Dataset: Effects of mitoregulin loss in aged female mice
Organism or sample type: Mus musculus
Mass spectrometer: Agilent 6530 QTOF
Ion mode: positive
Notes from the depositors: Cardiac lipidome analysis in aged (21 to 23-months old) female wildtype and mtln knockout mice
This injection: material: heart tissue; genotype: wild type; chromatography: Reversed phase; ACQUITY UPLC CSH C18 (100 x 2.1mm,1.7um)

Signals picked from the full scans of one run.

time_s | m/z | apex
857 | 908.811 | 1.0e5
857 | 931.782 | 4.0e4
860 | 894.838 | 5.1e4
860 | 850.781 | 3.0e6
860 | 824.764 | 4.0e5
860 | 920.857 | 3.4e5
860 | 934.863 | 1.9e5
860 | 962.888 | 6.4e4
861 | 946.874 | 5.9e5
861 | 960.889 | 3.1e5
862 | 876.798 | 7.4e6
862 | 878.027 | 2.8e5
862 | 933.859 | 3.4e4
862 | 879.168 | 3.4e4
863 | 902.814 | 7.3e6
863 | 903.044 | 4.7e5
865 | 928.831 | 1.1e6
865 | 973.896 | 4.1e5
865 | 986.906 | 3.2e5
866 | 907.784 | 1.4e5
866 | 998.923 | 8.6e4
866 | 369.354 | 6.3e4
866 | 882.772 | 4.1e4
868 | 1012.935 | 4.9e4
869 | 952.844 | 1.8e5
869 | 978.860 | 1.3e5
869 | 1004.876 | 4.9e4
870 | 954.858 | 2.3e5
870 | 864.811 | 2.1e5
870 | 838.794 | 3.4e4
870 | 890.827 | 4.7e5
870 | 860.813 | 4.9e4
871 | 900.808 | 3.2e4
872 | 916.841 | 3.5e5
873 | 980.873 | 1.2e5
873 | 942.855 | 7.6e4
873 | 1006.887 | 6.1e4
875 | 911.826 | 3.5e4
875 | 883.779 | 3.9e4
876 | 878.824 | 1.8e6
876 | 852.807 | 3.2e5
876 | 948.901 | 3.2e5
876 | 962.914 | 2.2e5
876 | 922.883 | 6.0e4
877 | 904.840 | 3.0e6
877 | 930.857 | 1.1e6
877 | 974.918 | 4.3e5
877 | 988.932 | 2.9e5
877 | 1000.932 | 1.2e5
877 | 1014.948 | 8.3e4
877 | 909.797 | 6.7e4
878 | 956.872 | 3.6e5
878 | 1026.948 | 3.2e4
879 | 982.889 | 9.8e4
880 | 1007.893 | 4.1e4
880 | 836.815 | 3.9e4
881 | 918.859 | 1.4e5
881 | 892.843 | 8.5e4
881 | 862.831 | 6.6e4
882 | 944.874 | 1.0e5
882 | 888.846 | 3.9e4
883 | 970.889 | 4.9e4
883 | 1008.906 | 4.7e4
884 | 964.888 | 5.6e4
884 | 938.857 | 3.6e4
885 | 906.857 | 3.8e5
885 | 880.840 | 9.9e4
885 | 932.874 | 4.5e5
885 | 958.890 | 4.0e5
885 | 984.906 | 1.8e5
885 | 1028.966 | 7.6e4
885 | 990.942 | 7.2e4
885 | 1002.951 | 7.2e4
885 | 1016.964 | 6.9e4
885 | 977.937 | 4.4e4
886 | 1042.982 | 5.3e4
887 | 317.146 | 4.8e4
888 | 946.891 | 5.3e4
889 | 972.906 | 5.3e4
889 | 303.131 | 4.1e4
889 | 890.862 | 3.0e4
889 | 916.879 | 3.0e4
891 | 934.889 | 5.8e4
891 | 1030.977 | 3.3e4
892 | 986.919 | 1.4e5
892 | 960.903 | 1.4e5
892 | 1012.935 | 3.0e4
893 | 1127.067 | 6.3e4
897 | 988.930 | 4.6e4
905 | 1263.197 | 9.7e5
905 | 303.129 | 3.5e4
910 | 1331.256 | 2.7e5
1056 | 102.128 | 2.9e6
1056 | 116.144 | 8.2e5
1056 | 130.159 | 9.3e4
